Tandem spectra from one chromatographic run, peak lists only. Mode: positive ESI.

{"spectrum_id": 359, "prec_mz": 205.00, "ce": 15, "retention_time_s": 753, "peaks": {"55.990": 61, "61.910": 96, "62.056": 77, "67.946": 94, "72.043": 61, "72.890": 94, "82.992": 58, "87.065": 61, "112.105": 65, "127.840": 61, "160.921": 100, "170.145": 61, "170.920": 61, "197.045": 61}}

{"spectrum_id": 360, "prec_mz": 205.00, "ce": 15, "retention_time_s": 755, "peaks": {"50.079": 56, "62.011": 73, "65.913": 76, "68.061": 97, "95.951": 69, "106.036": 91, "110.072": 76, "126.164": 85, "146.064": 97, "163.890": 100, "184.027": 59, "186.047": 65, "187.937": 91, "188.970": 63}}

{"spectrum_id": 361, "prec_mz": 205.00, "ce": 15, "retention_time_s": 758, "peaks": {"71.039": 94, "74.054": 52, "74.952": 53, "93.070": 100, "100.898": 53, "117.871": 53, "119.060": 56, "121.079": 64, "125.963": 53, "131.975": 63, "135.928": 53, "178.045": 75, "178.097": 58, "201.190": 56}}

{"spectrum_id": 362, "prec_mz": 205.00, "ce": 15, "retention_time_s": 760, "peaks": {"64.082": 77, "70.066": 59, "81.071": 100, "87.011": 77, "95.084": 54, "96.067": 77, "109.941": 77, "113.965": 56, "120.035": 74, "132.918": 56, "156.007": 74, "175.843": 74, "182.130": 77, "184.224": 59}}

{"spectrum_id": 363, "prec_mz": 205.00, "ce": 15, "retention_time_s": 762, "peaks": {"62.982": 60, "66.934": 60, "67.904": 57, "70.974": 63, "86.928": 100, "119.023": 83, "136.086": 63, "138.928": 60, "143.954": 90, "150.065": 73, "176.821": 63, "178.132": 73, "184.993": 63, "187.072": 67}}

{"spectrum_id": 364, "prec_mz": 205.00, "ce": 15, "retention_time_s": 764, "peaks": {"64.003": 51, "88.997": 40, "122.082": 42, "124.088": 37, "127.899": 44, "134.069": 40, "137.090": 39, "137.109": 37, "165.112": 46, "165.154": 53, "177.074": 72, "178.126": 37, "188.095": 54, "189.067": 100}}

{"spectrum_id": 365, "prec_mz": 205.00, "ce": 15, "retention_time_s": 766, "peaks": {"60.025": 91, "75.101": 58, "77.942": 58, "81.058": 58, "84.897": 58, "115.055": 75, "120.045": 58, "121.097": 61, "122.870": 79, "128.004": 61, "133.907": 94, "135.053": 94, "147.142": 66, "151.099": 100}}

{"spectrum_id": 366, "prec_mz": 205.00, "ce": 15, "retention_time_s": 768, "peaks": {"64.016": 67, "70.040": 94, "71.985": 62, "73.907": 100, "77.060": 91, "94.063": 73, "107.923": 91, "112.104": 91, "146.029": 88, "149.110": 76, "160.092": 91, "173.927": 88, "189.106": 82, "193.806": 70}}

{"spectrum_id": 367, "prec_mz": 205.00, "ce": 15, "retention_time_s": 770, "peaks": {"52.987": 67, "61.068": 67, "68.977": 67, "71.004": 59, "76.064": 67, "76.925": 67, "81.048": 47, "111.051": 84, "114.092": 64, "127.875": 71, "162.104": 66, "167.108": 62, "176.061": 47, "188.787": 100}}

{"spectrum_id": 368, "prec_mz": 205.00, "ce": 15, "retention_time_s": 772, "peaks": {"51.959": 41, "70.972": 63, "90.995": 60, "107.861": 67, "112.097": 62, "119.063": 62, "125.868": 50, "126.077": 100, "134.954": 62, "136.833": 58, "153.940": 42, "166.991": 60, "175.186": 41, "180.880": 54}}

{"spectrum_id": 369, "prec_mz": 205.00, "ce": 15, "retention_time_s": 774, "peaks": {"69.891": 53, "71.883": 64, "76.879": 34, "84.083": 52, "108.962": 66, "113.961": 43, "120.911": 50, "121.091": 100, "155.067": 40, "158.975": 41, "165.938": 47, "170.040": 48, "171.912": 52, "193.140": 53}}

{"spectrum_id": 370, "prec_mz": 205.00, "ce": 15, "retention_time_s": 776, "peaks": {"57.040": 100, "57.989": 61, "58.016": 74, "98.978": 94, "108.080": 83, "123.069": 84, "131.116": 77, "131.975": 100, "143.819": 77, "145.050": 90, "148.052": 94, "152.061": 65, "162.106": 97, "164.091": 74}}

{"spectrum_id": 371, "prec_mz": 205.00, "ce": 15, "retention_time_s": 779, "peaks": {"61.972": 57, "72.938": 100, "94.068": 63, "95.060": 77, "105.046": 83, "121.977": 83, "127.859": 60, "135.069": 91, "136.091": 100, "140.183": 80, "141.946": 60, "157.858": 77, "167.160": 89, "188.116": 66}}

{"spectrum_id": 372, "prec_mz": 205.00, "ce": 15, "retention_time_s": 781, "peaks": {"53.901": 44, "69.923": 26, "88.085": 27, "106.053": 26, "110.058": 100, "120.055": 62, "131.055": 32, "136.044": 40, "144.995": 30, "148.089": 26, "178.055": 51, "181.903": 44, "184.096": 34, "198.882": 27}}

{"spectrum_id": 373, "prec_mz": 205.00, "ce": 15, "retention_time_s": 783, "peaks": {"59.999": 86, "64.073": 86, "72.938": 77, "123.068": 83, "133.077": 74, "146.070": 66, "158.906": 66, "161.085": 66, "164.092": 91, "164.119": 66, "175.000": 74, "178.143": 77, "186.055": 86, "188.096": 100}}

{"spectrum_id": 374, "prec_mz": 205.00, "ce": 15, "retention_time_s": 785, "peaks": {"105.045": 53, "109.077": 55, "111.126": 74, "114.914": 53, "122.072": 68, "134.075": 58, "139.039": 60, "149.081": 53, "162.076": 68, "163.096": 50, "164.092": 100, "165.087": 50, "187.772": 53, "189.114": 50}}

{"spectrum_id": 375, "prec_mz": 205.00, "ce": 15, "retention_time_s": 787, "peaks": {"52.020": 62, "56.992": 59, "67.972": 88, "82.090": 62, "91.858": 100, "108.076": 100, "113.025": 81, "122.871": 91, "124.089": 88, "142.175": 62, "148.090": 68, "157.941": 94, "164.063": 75, "171.997": 94}}

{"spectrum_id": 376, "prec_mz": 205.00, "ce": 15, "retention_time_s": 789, "peaks": {"57.086": 42, "73.025": 44, "109.043": 75, "120.080": 100, "123.037": 79, "123.959": 52, "124.089": 79, "135.178": 60, "136.073": 90, "137.082": 46, "164.095": 48, "166.925": 83, "170.921": 42, "171.219": 54}}

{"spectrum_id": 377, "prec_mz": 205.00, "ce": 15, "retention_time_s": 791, "peaks": {"59.017": 63, "64.034": 94, "82.024": 61, "82.066": 63, "93.101": 76, "109.122": 79, "110.054": 53, "136.058": 50, "136.111": 53, "163.124": 68, "164.094": 100, "184.141": 82, "191.031": 59, "199.148": 82}}

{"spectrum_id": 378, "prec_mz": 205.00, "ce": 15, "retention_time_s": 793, "peaks": {"82.048": 51, "93.895": 56, "98.072": 40, "107.085": 36, "110.086": 51, "126.163": 56, "130.932": 56, "160.039": 56, "163.101": 47, "164.120": 100, "173.199": 40, "173.886": 36, "177.850": 36, "188.104": 53}}

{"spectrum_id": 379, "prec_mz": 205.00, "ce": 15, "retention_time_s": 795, "peaks": {"50.026": 44, "71.925": 47, "74.099": 58, "98.007": 67, "123.069": 100, "141.872": 52, "149.963": 67, "160.087": 63, "160.154": 49, "162.004": 46, "164.070": 60, "165.915": 49, "182.896": 67, "192.952": 48}}

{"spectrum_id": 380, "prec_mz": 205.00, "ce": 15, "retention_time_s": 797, "peaks": {"55.899": 51, "78.955": 51, "88.122": 51, "97.078": 100, "97.085": 54, "105.065": 66, "122.967": 92, "123.081": 75, "126.060": 57, "126.853": 54, "148.080": 54, "167.009": 89, "171.093": 62, "178.131": 65}}

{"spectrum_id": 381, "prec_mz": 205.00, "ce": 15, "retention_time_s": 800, "peaks": {"81.057": 100, "81.117": 60, "87.910": 40, "129.103": 53, "131.025": 49, "131.975": 88, "132.046": 37, "138.888": 53, "150.103": 49, "162.985": 72, "163.104": 40, "164.092": 74, "176.106": 51, "193.116": 49}}

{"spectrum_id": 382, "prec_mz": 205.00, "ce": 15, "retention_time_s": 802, "peaks": {"62.952": 67, "113.963": 51, "122.966": 54, "135.057": 67, "141.953": 73, "150.086": 51, "161.926": 73, "163.991": 100, "164.092": 93, "165.925": 53, "175.145": 76, "188.105": 51, "190.959": 53, "193.043": 73}}

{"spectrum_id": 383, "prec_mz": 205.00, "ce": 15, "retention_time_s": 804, "peaks": {"59.030": 42, "61.932": 58, "77.965": 49, "80.982": 53, "96.045": 63, "96.104": 53, "99.055": 100, "137.072": 64, "144.844": 49, "160.091": 54, "162.101": 40, "177.935": 53, "182.988": 41, "186.075": 71}}

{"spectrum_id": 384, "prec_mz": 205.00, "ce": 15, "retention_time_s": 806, "peaks": {"60.063": 53, "70.102": 43, "81.090": 43, "87.960": 59, "92.106": 66, "95.060": 61, "98.081": 57, "98.090": 43, "98.104": 45, "112.890": 60, "119.062": 52, "165.107": 55, "187.165": 68, "188.121": 100}}

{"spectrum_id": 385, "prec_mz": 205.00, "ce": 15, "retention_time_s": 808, "peaks": {"63.897": 45, "84.088": 55, "93.070": 50, "95.116": 46, "116.969": 100, "123.076": 48, "128.144": 45, "133.059": 55, "134.077": 52, "137.069": 52, "149.063": 52, "150.102": 45, "174.033": 48, "188.069": 70}}

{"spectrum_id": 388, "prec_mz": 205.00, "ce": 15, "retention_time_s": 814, "peaks": {"57.015": 81, "66.900": 75, "82.050": 60, "88.105": 55, "107.072": 55, "119.089": 93, "136.838": 76, "137.082": 100, "151.095": 76, "162.078": 53, "162.091": 76, "175.125": 71, "175.804": 58, "188.094": 78}}

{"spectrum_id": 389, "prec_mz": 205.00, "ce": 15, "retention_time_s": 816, "peaks": {"62.004": 65, "67.981": 65, "78.067": 51, "86.991": 55, "90.949": 92, "105.118": 45, "126.066": 43, "147.944": 61, "150.102": 100, "156.885": 59, "162.092": 88, "171.041": 65, "180.861": 65, "182.134": 44}}

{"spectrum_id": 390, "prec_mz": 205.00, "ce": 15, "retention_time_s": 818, "peaks": {"56.995": 66, "68.947": 94, "69.913": 83, "116.960": 69, "132.905": 81, "135.090": 100, "136.073": 61, "136.089": 83, "152.997": 86, "154.007": 81, "162.128": 86, "165.114": 89, "168.911": 81, "187.794": 67}}

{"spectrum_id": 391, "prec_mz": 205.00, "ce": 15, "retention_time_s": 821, "peaks": {"53.968": 47, "64.973": 40, "68.914": 62, "76.108": 40, "92.032": 59, "96.057": 81, "106.050": 40, "113.961": 74, "121.073": 47, "127.859": 40, "131.975": 63, "133.077": 100, "161.196": 45, "177.844": 45}}

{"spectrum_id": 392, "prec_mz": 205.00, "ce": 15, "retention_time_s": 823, "peaks": {"59.088": 39, "62.892": 50, "68.076": 37, "72.892": 52, "77.969": 54, "94.129": 37, "96.039": 57, "96.975": 41, "105.992": 54, "122.070": 48, "124.053": 57, "135.069": 100, "183.867": 54, "196.807": 43}}

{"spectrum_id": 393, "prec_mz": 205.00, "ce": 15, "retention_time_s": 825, "peaks": {"55.930": 73, "63.926": 75, "72.935": 55, "74.977": 77, "108.080": 58, "122.072": 100, "141.977": 75, "146.085": 85, "151.864": 62, "151.915": 58, "175.122": 88, "176.168": 75, "183.014": 67, "188.124": 100}}

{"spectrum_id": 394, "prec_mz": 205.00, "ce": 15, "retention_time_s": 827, "peaks": {"50.047": 50, "53.918": 50, "65.073": 47, "72.081": 52, "72.937": 57, "93.045": 61, "101.133": 51, "101.979": 66, "123.939": 47, "137.093": 61, "137.097": 53, "147.093": 100, "183.085": 50, "188.133": 50}}

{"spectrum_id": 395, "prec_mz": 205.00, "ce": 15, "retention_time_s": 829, "peaks": {"63.027": 43, "72.938": 64, "72.956": 66, "93.932": 68, "122.072": 43, "131.972": 43, "136.074": 45, "147.014": 95, "147.069": 61, "163.097": 66, "164.122": 48, "164.147": 45, "172.179": 59, "180.074": 100}}

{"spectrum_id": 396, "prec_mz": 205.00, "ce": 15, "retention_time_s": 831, "peaks": {"57.895": 66, "69.096": 100, "72.896": 54, "104.141": 76, "113.966": 69, "114.935": 79, "117.066": 56, "128.912": 54, "140.025": 84, "161.895": 54, "182.833": 74, "184.201": 74, "189.205": 76, "198.838": 71}}

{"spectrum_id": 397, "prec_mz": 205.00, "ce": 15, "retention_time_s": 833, "peaks": {"54.071": 43, "72.028": 59, "78.059": 43, "99.959": 43, "129.838": 54, "134.874": 56, "144.844": 54, "147.836": 61, "148.091": 87, "151.072": 91, "163.060": 43, "164.118": 54, "178.088": 52, "179.136": 100}}

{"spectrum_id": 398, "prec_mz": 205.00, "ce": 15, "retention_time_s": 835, "peaks": {"61.010": 92, "80.894": 70, "94.873": 71, "95.929": 68, "98.854": 68, "100.850": 100, "100.934": 68, "101.010": 76, "106.886": 68, "112.088": 75, "119.073": 82, "141.036": 76, "158.885": 100, "164.089": 69}}

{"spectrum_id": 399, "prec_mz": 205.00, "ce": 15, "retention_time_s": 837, "peaks": {"75.943": 48, "77.001": 75, "85.086": 73, "93.046": 62, "94.019": 73, "121.968": 58, "124.867": 48, "138.987": 48, "145.862": 46, "145.907": 48, "158.853": 50, "162.092": 57, "164.116": 100, "170.804": 75}}

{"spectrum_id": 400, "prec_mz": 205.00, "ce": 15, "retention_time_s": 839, "peaks": {"68.000": 79, "68.060": 49, "94.044": 100, "95.059": 56, "99.970": 74, "111.961": 51, "119.060": 66, "132.042": 74, "133.011": 54, "134.059": 51, "141.955": 77, "168.843": 51, "172.065": 74, "183.799": 49}}

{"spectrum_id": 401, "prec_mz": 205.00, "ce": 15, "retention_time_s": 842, "peaks": {"67.054": 40, "68.975": 40, "71.979": 68, "75.043": 40, "90.948": 57, "97.091": 43, "109.074": 40, "112.089": 53, "146.827": 66, "151.913": 45, "164.097": 100, "165.126": 68, "183.148": 44, "185.215": 62}}

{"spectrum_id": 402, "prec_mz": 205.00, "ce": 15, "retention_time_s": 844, "peaks": {"58.025": 58, "60.044": 100, "71.079": 82, "82.881": 67, "95.061": 63, "105.072": 58, "120.882": 52, "131.977": 58, "136.022": 82, "140.049": 55, "147.068": 55, "181.905": 87, "192.854": 76, "199.120": 79}}

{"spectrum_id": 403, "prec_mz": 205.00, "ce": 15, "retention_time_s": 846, "peaks": {"70.008": 86, "85.987": 60, "96.940": 82, "111.080": 62, "117.864": 42, "134.072": 100, "151.073": 48, "154.927": 64, "161.848": 42, "162.104": 86, "177.200": 66, "179.145": 59, "188.118": 82, "199.839": 58}}

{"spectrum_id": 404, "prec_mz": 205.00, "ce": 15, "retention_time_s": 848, "peaks": {"54.020": 70, "64.902": 48, "75.040": 71, "85.059": 49, "94.030": 43, "95.069": 100, "101.061": 64, "128.932": 51, "137.944": 57, "144.975": 68, "147.066": 52, "168.818": 71, "172.795": 71, "193.175": 59}}

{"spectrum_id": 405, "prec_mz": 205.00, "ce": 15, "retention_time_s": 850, "peaks": {"53.040": 64, "63.076": 53, "72.956": 42, "78.880": 44, "79.012": 64, "92.031": 66, "106.045": 60, "112.088": 51, "119.061": 100, "121.062": 43, "125.093": 44, "165.126": 45, "185.907": 70, "202.764": 53}}

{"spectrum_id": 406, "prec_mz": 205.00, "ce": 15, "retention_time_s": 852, "peaks": {"53.923": 62, "79.030": 79, "111.065": 52, "122.070": 81, "123.069": 81, "124.102": 100, "134.059": 48, "138.092": 55, "139.124": 69, "164.094": 74, "178.109": 93, "179.127": 50, "184.060": 67, "192.079": 49}}

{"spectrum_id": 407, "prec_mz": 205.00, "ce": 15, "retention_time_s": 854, "peaks": {"64.976": 79, "79.082": 58, "94.042": 62, "106.124": 70, "107.141": 60, "107.861": 70, "118.937": 88, "135.031": 100, "147.062": 60, "151.158": 65, "152.101": 60, "174.979": 83, "177.940": 55, "188.225": 73}}

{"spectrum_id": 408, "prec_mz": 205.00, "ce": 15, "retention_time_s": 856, "peaks": {"62.901": 56, "70.008": 43, "84.048": 62, "92.984": 37, "107.062": 42, "108.057": 46, "108.858": 57, "109.100": 39, "123.094": 100, "123.924": 67, "124.160": 38, "136.065": 38, "158.173": 62, "179.209": 44}}

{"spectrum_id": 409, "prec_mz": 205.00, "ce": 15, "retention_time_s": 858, "peaks": {"56.073": 48, "69.046": 49, "78.957": 100, "81.046": 48, "90.869": 73, "114.969": 58, "120.064": 50, "134.091": 75, "135.093": 60, "139.833": 75, "141.111": 77, "149.108": 50, "188.090": 52, "188.123": 80}}

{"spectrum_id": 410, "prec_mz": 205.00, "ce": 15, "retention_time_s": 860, "peaks": {"68.968": 85, "72.990": 73, "73.877": 100, "76.978": 67, "81.001": 73, "86.032": 97, "93.047": 93, "94.079": 100, "99.089": 70, "125.007": 100, "131.038": 65, "138.101": 83, "161.084": 93, "181.145": 97}}

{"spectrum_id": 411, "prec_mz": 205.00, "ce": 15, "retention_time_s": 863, "peaks": {"57.000": 99, "87.036": 95, "94.903": 92, "105.911": 100, "118.051": 70, "122.965": 92, "125.082": 92, "146.033": 83, "147.967": 92, "149.884": 92, "153.122": 80, "160.064": 80, "170.833": 71, "184.067": 86}}

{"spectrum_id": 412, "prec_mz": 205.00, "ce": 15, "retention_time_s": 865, "peaks": {"54.893": 60, "68.101": 91, "74.910": 65, "89.876": 85, "103.041": 62, "122.069": 82, "127.109": 73, "128.990": 94, "131.847": 60, "136.086": 68, "137.072": 76, "151.840": 82, "163.207": 94, "176.117": 100}}

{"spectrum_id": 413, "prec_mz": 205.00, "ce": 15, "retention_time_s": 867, "peaks": {"62.001": 57, "66.067": 49, "76.969": 59, "92.082": 39, "111.114": 39, "121.077": 41, "134.178": 49, "136.083": 57, "148.074": 43, "164.090": 100, "174.125": 57, "176.097": 47, "188.108": 45, "190.930": 41}}

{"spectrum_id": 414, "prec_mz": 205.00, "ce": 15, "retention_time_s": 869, "peaks": {"72.936": 100, "75.060": 51, "87.907": 47, "92.088": 43, "99.139": 61, "100.967": 59, "103.866": 59, "105.976": 59, "128.071": 69, "129.117": 59, "134.954": 49, "137.059": 59, "183.010": 51, "188.088": 59}}

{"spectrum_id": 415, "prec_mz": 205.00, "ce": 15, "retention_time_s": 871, "peaks": {"59.927": 51, "65.082": 52, "74.927": 59, "80.051": 70, "94.879": 45, "97.933": 45, "146.081": 70, "148.093": 45, "148.941": 100, "167.171": 49, "167.898": 52, "182.214": 80, "188.969": 68, "202.233": 45}}

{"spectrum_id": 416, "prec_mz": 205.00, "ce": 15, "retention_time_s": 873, "peaks": {"50.971": 50, "68.101": 40, "68.973": 38, "71.084": 60, "74.895": 48, "76.892": 42, "118.150": 65, "133.904": 49, "145.100": 100, "147.093": 56, "152.083": 52, "155.070": 50, "168.101": 40, "189.974": 40}}

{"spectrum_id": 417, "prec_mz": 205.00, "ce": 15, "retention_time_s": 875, "peaks": {"68.931": 69, "69.899": 63, "73.034": 63, "89.107": 99, "116.127": 63, "120.905": 96, "122.987": 100, "139.982": 93, "151.966": 99, "163.968": 83, "167.957": 63, "187.795": 60, "191.952": 60, "202.908": 76}}

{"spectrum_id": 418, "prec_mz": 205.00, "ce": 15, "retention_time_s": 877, "peaks": {"51.898": 78, "60.903": 90, "66.915": 67, "94.964": 100, "112.035": 72, "122.987": 59, "138.868": 84, "138.991": 69, "147.102": 59, "158.129": 66, "161.851": 59, "162.948": 72, "181.062": 81, "191.900": 91}}

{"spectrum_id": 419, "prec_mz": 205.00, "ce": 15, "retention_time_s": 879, "peaks": {"54.084": 58, "69.979": 97, "73.915": 100, "87.927": 94, "89.984": 77, "109.027": 74, "119.107": 84, "120.031": 81, "137.145": 100, "139.058": 100, "139.968": 61, "170.112": 61, "191.095": 68, "194.231": 81}}

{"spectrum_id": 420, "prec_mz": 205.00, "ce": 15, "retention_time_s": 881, "peaks": {"52.954": 53, "59.023": 81, "60.907": 83, "68.023": 53, "69.973": 53, "95.103": 53, "99.022": 56, "108.922": 89, "113.964": 100, "157.957": 81, "164.792": 63, "176.986": 64, "183.014": 55, "192.962": 92}}

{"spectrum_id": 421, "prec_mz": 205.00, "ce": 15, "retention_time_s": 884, "peaks": {"54.919": 63, "66.020": 100, "89.978": 49, "96.099": 51, "126.073": 72, "129.937": 64, "154.919": 49, "156.097": 46, "163.922": 46, "164.058": 51, "166.911": 46, "168.900": 49, "174.139": 62, "195.913": 87}}

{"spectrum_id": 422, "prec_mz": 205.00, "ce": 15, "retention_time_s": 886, "peaks": {"65.063": 55, "65.904": 64, "70.015": 60, "95.115": 61, "106.014": 55, "113.921": 64, "135.124": 58, "136.961": 55, "161.856": 64, "169.799": 79, "175.074": 100, "176.892": 55, "183.953": 58, "199.793": 55}}

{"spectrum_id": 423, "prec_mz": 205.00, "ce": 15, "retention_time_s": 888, "peaks": {"82.086": 30, "93.991": 51, "106.004": 39, "119.052": 53, "121.897": 31, "139.955": 31, "144.984": 100, "158.964": 85, "163.937": 34, "167.033": 37, "170.951": 86, "177.959": 46, "185.909": 34, "198.018": 34}}

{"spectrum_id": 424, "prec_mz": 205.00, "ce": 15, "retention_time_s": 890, "peaks": {"63.024": 48, "67.932": 77, "75.908": 52, "81.080": 45, "81.878": 75, "96.077": 48, "148.901": 100, "158.972": 95, "172.955": 48, "173.878": 48, "175.940": 45, "175.961": 45, "189.885": 45, "201.113": 45}}

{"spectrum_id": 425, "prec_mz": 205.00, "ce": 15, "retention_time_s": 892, "peaks": {"66.895": 83, "67.964": 54, "84.012": 54, "99.883": 54, "122.957": 57, "128.884": 54, "130.873": 56, "140.885": 57, "144.853": 54, "150.962": 69, "155.041": 86, "175.924": 54, "176.888": 54, "188.924": 100}}

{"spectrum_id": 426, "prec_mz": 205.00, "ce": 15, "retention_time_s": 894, "peaks": {"58.932": 68, "70.070": 64, "84.961": 71, "86.890": 68, "96.120": 100, "97.946": 68, "101.884": 71, "101.899": 68, "113.967": 79, "118.133": 84, "124.889": 71, "143.902": 74, "146.897": 93, "159.111": 79}}

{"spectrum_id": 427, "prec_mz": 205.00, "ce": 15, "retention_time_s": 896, "peaks": {"76.900": 63, "89.064": 57, "91.861": 60, "92.860": 96, "93.120": 100, "97.972": 59, "98.905": 80, "121.043": 60, "125.875": 60, "137.016": 60, "143.826": 59, "147.957": 70, "162.093": 83, "197.856": 77}}

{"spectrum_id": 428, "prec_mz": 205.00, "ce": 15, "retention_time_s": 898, "peaks": {"66.091": 74, "95.056": 93, "96.868": 70, "115.062": 85, "121.863": 67, "164.858": 96, "171.110": 74, "174.184": 67, "175.131": 74, "178.956": 70, "181.919": 74, "182.013": 70, "184.045": 93, "190.938": 100}}

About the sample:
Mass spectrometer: Waters SYNAPT G2-S
